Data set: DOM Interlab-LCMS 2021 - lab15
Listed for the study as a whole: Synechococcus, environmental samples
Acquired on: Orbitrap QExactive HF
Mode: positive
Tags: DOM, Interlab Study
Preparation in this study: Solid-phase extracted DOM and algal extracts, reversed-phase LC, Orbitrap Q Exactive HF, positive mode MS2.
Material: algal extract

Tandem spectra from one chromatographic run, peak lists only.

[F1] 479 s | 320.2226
strong (>30%): 320.222
medium (5-30%): 302.211 302.175 288.196 270.185
weak (<5%): 297.042 288.123 284.165 288.159 224.748 303.343 204.138 302.138 274.180 190.814

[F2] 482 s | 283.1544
strong (>30%): 283.152 197.097
medium (5-30%): 109.102 205.123 237.127 241.098 265.143 195.117 268.978 169.102 265.191 223.113 265.123 237.148 211.858 173.097 265.227 224.743 227.128 242.994 199.112 260.141 86.950 153.128 89.943 86.033 209.131

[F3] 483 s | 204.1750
strong (>30%): 204.175
weak (<5%): 176.107 139.982

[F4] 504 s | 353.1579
strong (>30%): 353.157
medium (5-30%): 303.344
weak (<5%): 303.323 335.234 100.075 89.023 56.923 293.223 209.944 290.013 117.025 274.896 312.010 241.058

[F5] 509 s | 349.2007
strong (>30%): 349.199
medium (5-30%): 303.195 321.206
weak (<5%): 285.185 331.190 257.189 313.180 159.117 275.200 319.190 145.101 119.086 189.128 303.330 161.096 147.117 107.086 157.101 303.348 95.086 133.101 239.179 133.065 131.086 215.107 331.152 173.132 195.062

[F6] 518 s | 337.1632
strong (>30%): 337.162
weak (<5%): 293.172 319.238 303.337 319.152 319.208 224.750 305.195 310.160 142.886 132.026 71.964 297.990 140.027

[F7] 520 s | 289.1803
strong (>30%): 289.178
medium (5-30%): 271.169 135.081 147.080 159.081 243.175
weak (<5%): 163.075 121.065 161.096 173.096 133.101 253.159 261.185 145.065 109.102 91.055 145.101 107.086 93.070 131.086 177.091 157.101 183.117 119.086 169.102 247.169 81.071 187.112

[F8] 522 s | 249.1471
strong (>30%): 249.147
weak (<5%): 163.112 189.127 231.138 147.080 203.143 157.101 121.065 171.117 193.122 147.117 191.107 223.145 105.070 231.175 119.086 123.081 137.096 231.149 109.065 163.076 159.116 67.055 231.102 165.091 179.070 95.086 133.102

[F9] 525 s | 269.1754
strong (>30%): 251.143 269.173 81.071 251.183 185.096 241.159 227.143 181.101 173.096 211.112 143.086 241.135 209.096 251.239 233.101 209.132 241.122 187.114 197.096 138.165 195.117 93.070 223.147 159.080 67.055 168.808 107.086
medium (5-30%): 106.971

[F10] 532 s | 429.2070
strong (>30%): 397.180 429.204
medium (5-30%): 249.091 263.107 337.159 415.191 355.169 303.332 367.173 365.154 217.964 339.174
weak (<5%): 359.027 412.192 245.095 167.055 384.199 231.081 351.174 380.167

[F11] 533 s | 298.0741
strong (>30%): 275.058 261.043
medium (5-30%): 298.074 257.047 54.078 194.824

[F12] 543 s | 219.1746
strong (>30%): 219.175
medium (5-30%): 203.143

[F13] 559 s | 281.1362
strong (>30%): 281.136
medium (5-30%): 263.248
weak (<5%): 263.177 179.154 239.176 249.110 253.122 169.050 257.968 235.181 253.086 263.212 263.107 167.818

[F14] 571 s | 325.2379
strong (>30%): 141.091 325.234 251.201 81.071 95.086 109.102 99.081 127.112 135.117 67.055
medium (5-30%): 121.102 71.086 125.096 153.127 93.070 233.190 123.117 107.086 133.101 205.195 223.206 69.071 139.112 97.102 303.332 57.034 215.180 149.133

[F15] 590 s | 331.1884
strong (>30%): 331.188
weak (<5%): 303.334 247.131 221.998 121.102 221.116 214.161 161.096 185.133

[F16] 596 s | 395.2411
strong (>30%): 395.241
medium (5-30%): 303.340
weak (<5%): 272.338 365.990 95.086 112.858 383.083 344.174 194.822 153.116 253.278 131.085 162.005 88.027

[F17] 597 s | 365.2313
strong (>30%): 365.229
weak (<5%): 291.195 221.972 303.332 81.070 347.183 151.112 161.096 273.185 95.086 338.764 93.070 133.101 303.349 118.021 57.037 147.117 138.972

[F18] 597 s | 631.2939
strong (>30%): 631.291
medium (5-30%): 429.173 443.188 303.333 405.226 137.046 224.778
weak (<5%): 587.099 174.863 318.262 119.148 88.099 69.899

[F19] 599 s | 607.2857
strong (>30%): 571.309 607.286
medium (5-30%): 457.205 445.205 553.299 431.189
weak (<5%): 409.258 303.329

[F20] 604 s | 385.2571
strong (>30%): 385.256
medium (5-30%): 349.199
weak (<5%): 347.183 331.188 109.102 303.341 265.142 349.163 277.141 224.773 198.142 368.187 189.111

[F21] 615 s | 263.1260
strong (>30%): 263.126
weak (<5%): 95.086 193.050 109.102 121.102 81.071 245.154 217.123 133.101 107.086 147.117 107.050 245.117 203.107 135.117 245.226 119.086 147.080 105.070 151.039 217.158 137.096 157.101 235.111 151.112 165.092 224.785 93.070

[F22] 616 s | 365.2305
strong (>30%): 365.230
weak (<5%): 303.345 291.195 220.027 347.184 347.240 273.185 83.061 165.127 342.143 347.268 95.086 133.101 81.070 109.101 329.230 289.247 337.196 155.186 109.065 107.086 68.935 57.071 121.840 121.101

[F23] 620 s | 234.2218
strong (>30%): 234.222
weak (<5%): 218.836

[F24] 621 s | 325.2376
strong (>30%): 325.236 125.096 251.201 95.086 81.070
medium (5-30%): 109.101 121.101 155.107 223.206 233.190 307.007 135.117 67.055 107.086 205.195 97.102 141.127 93.070 123.117 83.086 69.071 113.096 149.132 141.091 79.055 57.034 55.055 119.086

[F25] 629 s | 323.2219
strong (>30%): 109.065 323.218 81.070
medium (5-30%): 291.208 305.209 300.062 121.101 303.345 219.003 305.173 95.086 67.055 135.080 223.225 107.086 109.101 93.070 177.127 125.096
weak (<5%): 273.185 79.055 193.134 131.086 111.081 133.101 263.212 91.055 135.117

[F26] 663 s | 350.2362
strong (>30%): 350.232
medium (5-30%): 332.222 332.259 303.344 318.206 304.228 332.294
weak (<5%): 318.243 206.117 55.946 206.058 286.943 93.071 171.876 52.056 89.903 85.009 58.977 59.087

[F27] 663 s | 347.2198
strong (>30%): 347.220
weak (<5%): 303.345 329.211 165.128 109.102 107.086 301.179 159.117 105.070 303.329 145.101 200.842 121.101 148.985 208.066 161.096 91.876 279.931 63.984

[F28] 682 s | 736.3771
strong (>30%): 700.396 736.371 303.343
medium (5-30%): 512.291 313.274 511.288 430.176 184.074 429.175 331.284 700.332 95.086 325.973 517.729
weak (<5%): 439.888 492.246 537.692 119.140 240.827 378.842 182.181 136.102 61.908

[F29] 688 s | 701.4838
strong (>30%): 137.046 701.482
medium (5-30%): 415.270 405.250 433.281 387.239
weak (<5%): 539.321 218.193 513.302 144.066 303.328 135.117 113.096 95.086

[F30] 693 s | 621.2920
strong (>30%): 395.277
medium (5-30%): 621.283 303.332 95.086 220.247
weak (<5%): 303.350 81.071 121.101 83.086 220.257 69.071 317.149 142.002 518.230 196.915 105.070 332.875 501.171 57.034 279.966 151.961 221.019 93.115 136.105 51.944
